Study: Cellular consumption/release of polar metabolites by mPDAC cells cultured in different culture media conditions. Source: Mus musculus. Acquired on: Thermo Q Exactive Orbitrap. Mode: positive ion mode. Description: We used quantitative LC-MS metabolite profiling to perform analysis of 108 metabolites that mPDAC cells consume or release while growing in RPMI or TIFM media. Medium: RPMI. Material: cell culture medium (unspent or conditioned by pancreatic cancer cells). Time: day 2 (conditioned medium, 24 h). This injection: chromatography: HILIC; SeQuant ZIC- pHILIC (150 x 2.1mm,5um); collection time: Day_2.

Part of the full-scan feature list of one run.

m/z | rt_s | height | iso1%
74.097 | 562 | 6.6e5 | -
104.071 | 563 | 9.6e6 | -
110.072 | 563 | 2.6e6 | -
178.059 | 563 | 1.2e6 | -
156.077 | 564 | 2.6e8 | 7
162.097 | 564 | 9.5e7 | -
161.094 | 564 | 3.3e6 | -
115.088 | 564 | 2.3e6 | -
163.094 | 564 | 9.1e5 | -
157.074 | 565 | 2.5e6 | -
156.084 | 567 | 1.8e6 | -
199.111 | 567 | 9.0e5 | -
301.172 | 568 | 3.5e6 | -
156.071 | 568 | 1.7e6 | -
90.055 | 569 | 5.7e6 | -
132.059 | 569 | 1.9e6 | -
266.138 | 570 | 5.5e7 | 0
258.111 | 570 | 1.5e7 | 9
265.134 | 570 | 2.7e6 | -
132.070 | 570 | 1.9e6 | -
81.045 | 570 | 1.0e6 | -
132.060 | 571 | 3.7e6 | -
288.120 | 571 | 8.9e5 | -
370.111 | 571 | 7.4e5 | -
74.097 | 571 | 6.8e5 | -
86.060 | 573 | 2.1e6 | -
343.154 | 573 | 1.0e6 | 24
132.066 | 574 | 4.5e8 | 0
133.069 | 574 | 2.6e7 | 1
246.170 | 574 | 8.5e5 | -
173.092 | 574 | 6.5e5 | -
93.065 | 575 | 2.4e7 | -
309.130 | 576 | 4.8e7 | 12
90.055 | 576 | 1.2e7 | 4
273.109 | 576 | 1.4e6 | 16
291.119 | 577 | 2.2e6 | 11
132.051 | 577 | 1.4e6 | -
132.082 | 577 | 7.7e5 | -
129.066 | 578 | 2.4e7 | 4
134.083 | 578 | 4.8e6 | -
198.098 | 578 | 3.4e6 | 7
391.102 | 578 | 2.8e6 | 14
83.061 | 578 | 1.8e6 | -
134.092 | 578 | 7.1e5 | -
104.071 | 580 | 1.2e7 | -
217.130 | 580 | 8.6e6 | 9
180.087 | 580 | 2.2e6 | -
307.027 | 580 | 2.0e6 | 6
234.078 | 580 | 1.7e6 | -
105.043 | 580 | 1.1e6 | -
390.106 | 580 | 7.8e5 | -
203.053 | 581 | 3.3e6 | -
213.099 | 581 | 2.8e6 | -
244.080 | 581 | 1.5e6 | -
284.080 | 581 | 1.1e6 | -
386.147 | 582 | 1.9e6 | 14
148.043 | 582 | 6.8e5 | -
84.045 | 584 | 4.0e6 | -
101.071 | 584 | 1.0e6 | -
358.105 | 585 | 1.4e6 | -
147.090 | 585 | 1.0e6 | -
169.059 | 587 | 1.5e7 | 6
124.079 | 587 | 1.2e6 | -
174.076 | 588 | 2.9e6 | -
315.128 | 588 | 6.8e5 | -
130.054 | 589 | 4.2e6 | -
185.033 | 589 | 8.7e5 | -
102.055 | 589 | 8.5e5 | -
358.165 | 590 | 9.4e5 | -
135.069 | 590 | 8.2e5 | -
335.051 | 590 | 7.3e5 | -
662.509 | 590 | 6.3e5 | -
147.077 | 591 | 1.2e9 | 0
130.050 | 591 | 4.5e8 | 5
152.094 | 591 | 3.0e8 | 0
148.080 | 591 | 6.8e7 | 10
171.077 | 591 | 2.2e7 | 8
84.045 | 591 | 1.0e7 | 6
151.090 | 591 | 9.0e6 | -
88.058 | 591 | 1.7e6 | -
131.047 | 591 | 1.3e6 | -
105.085 | 591 | 7.3e5 | -
662.501 | 591 | 7.2e5 | -
865.309 | 591 | 6.4e5 | -
120.102 | 591 | 6.3e5 | -
135.067 | 593 | 6.4e7 | -
146.093 | 593 | 6.2e6 | -
176.094 | 593 | 5.3e6 | -
101.071 | 593 | 3.1e6 | -
134.064 | 593 | 2.0e6 | -
685.187 | 593 | 1.9e6 | -
153.091 | 593 | 1.9e6 | -
298.163 | 593 | 1.6e6 | -
159.536 | 593 | 9.6e5 | -
129.076 | 593 | 8.3e5 | -
147.082 | 594 | 9.8e6 | -
147.071 | 594 | 7.6e6 | -
147.085 | 594 | 3.1e6 | -
293.146 | 594 | 2.9e6 | -
147.060 | 594 | 2.3e6 | -
